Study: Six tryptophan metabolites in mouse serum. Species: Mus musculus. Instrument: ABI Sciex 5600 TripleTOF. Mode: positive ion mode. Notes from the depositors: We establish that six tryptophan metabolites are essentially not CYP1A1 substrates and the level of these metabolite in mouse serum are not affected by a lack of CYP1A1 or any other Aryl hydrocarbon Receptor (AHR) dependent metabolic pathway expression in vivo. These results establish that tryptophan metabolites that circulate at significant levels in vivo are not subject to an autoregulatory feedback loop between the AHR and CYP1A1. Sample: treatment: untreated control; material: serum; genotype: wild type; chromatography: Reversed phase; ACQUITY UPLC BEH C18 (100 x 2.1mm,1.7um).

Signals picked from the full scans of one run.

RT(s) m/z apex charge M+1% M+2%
233 231.4255 6.2e2 - - -
233 371.2093 5.4e2 - - -
233 820.8692 4.6e2 2 85 -
233 195.0627 3.2e2 - - -
233 484.3525 2.9e2 - - -
233 236.9393 2.7e2 - - -
233 487.2882 2.3e2 - - -
233 330.1984 1.6e2 - - -
233 145.9534 1.4e2 - - -
233 405.2839 1.0e2 - - -
235 359.2040 1.3e3 - - -
235 343.1730 8.8e2 - - -
235 505.3342 6.9e2 1 26 -
235 445.2767 6.7e2 - - -
235 685.4713 5.9e2 - - -
235 611.3964 5.2e2 - - -
235 429.2447 4.9e2 - - -
235 332.2126 4.4e2 - - -
235 71.9288 4.3e2 - - -
235 128.9506 4.1e2 - - -
235 223.9893 3.8e2 - - -
235 67.0215 3.4e2 - - -
235 655.4290 3.4e2 - - -
235 274.0129 3.1e2 - - -
235 139.0750 2.8e2 - - -
235 663.4317 2.7e2 - - -
235 83.9961 1.2e2 - - -
238 313.1615 6.4e2 1 33 -
238 117.9340 5.5e2 - - -
238 101.0589 5.3e2 - - -
238 299.1116 2.8e2 - - -
238 413.2644 2.7e2 - - -
238 657.4757 2.6e2 - - -
238 287.1465 2.6e2 - - -
238 403.2290 2.3e2 - - -
238 102.0911 1.9e2 - - -
238 289.2014 1.9e2 - - -
238 369.1933 1.8e2 - - -
238 257.1001 1.4e2 - - -
240 201.0737 1.6e2 - - -
242 641.4433 5.4e2 - - -
242 374.2212 4.5e2 - - -
242 231.1592 3.3e2 - - -
242 584.4060 2.6e2 - - -
242 258.8868 1.6e2 - - -
245 389.2489 1.9e3 - - -
245 329.1937 1.6e3 - - -
245 157.0822 1.5e3 - - -
245 409.2796 1.2e3 - - -
245 251.1867 8.1e2 - - -
245 387.1978 6.5e2 - - -
245 149.0221 6.2e2 - - -
245 412.2907 4.4e2 - - -
245 743.5148 4.0e2 - - -
245 310.2275 3.9e2 - - -
245 285.2790 3.7e2 - - -
245 158.0832 3.7e2 - - -
245 279.1796 2.7e2 - - -
245 128.9701 1.7e2 - - -
247 425.3110 1.6e3 - - -
247 308.0869 1.6e3 - - -
247 118.0852 1.2e3 - - -
247 387.2350 1.1e3 1 15 -
247 525.3617 9.8e2 - - -
247 541.3959 8.5e2 - - -
247 239.0871 8.3e2 - - -
247 72.9366 6.7e2 - - -
247 302.1633 5.0e2 - - -
247 158.1536 2.7e2 - - -
250 214.1128 2.7e2 - - -
252 503.3169 3.5e2 - - -
252 213.0738 3.3e2 - - -
252 405.2861 2.5e2 - - -
252 98.9836 2.2e2 - - -
252 275.8869 1.8e2 - - -
252 301.0745 1.3e2 - - -
254 55.0094 2.9e2 - - -
254 539.3446 1.4e2 - - -
257 171.0627 1.0e2 - - -
259 304.1514 9.6e2 1 28 -
259 357.1542 1.7e2 - - -
259 528.3718 1.7e2 - - -
259 210.9304 1.6e2 - - -
259 140.9620 1.4e2 - - -
259 384.2994 1.3e2 - - -
259 138.9713 1.0e2 - - -
259 228.0887 9.8e1 - - -
261 335.1253 6.0e2 1 24 -
261 360.2045 5.8e2 - - -
261 517.2974 5.2e2 - - -
261 484.1140 3.1e2 - - -
261 649.4122 3.0e2 - - -
261 279.1815 2.9e2 - - -
261 249.1817 2.9e2 - - -
261 432.2661 2.4e2 - - -
261 427.3132 2.4e2 - - -
261 496.3379 2.2e2 - - -
261 183.9280 1.8e2 - - -
261 223.9864 1.7e2 - - -
261 145.9544 1.7e2 - - -
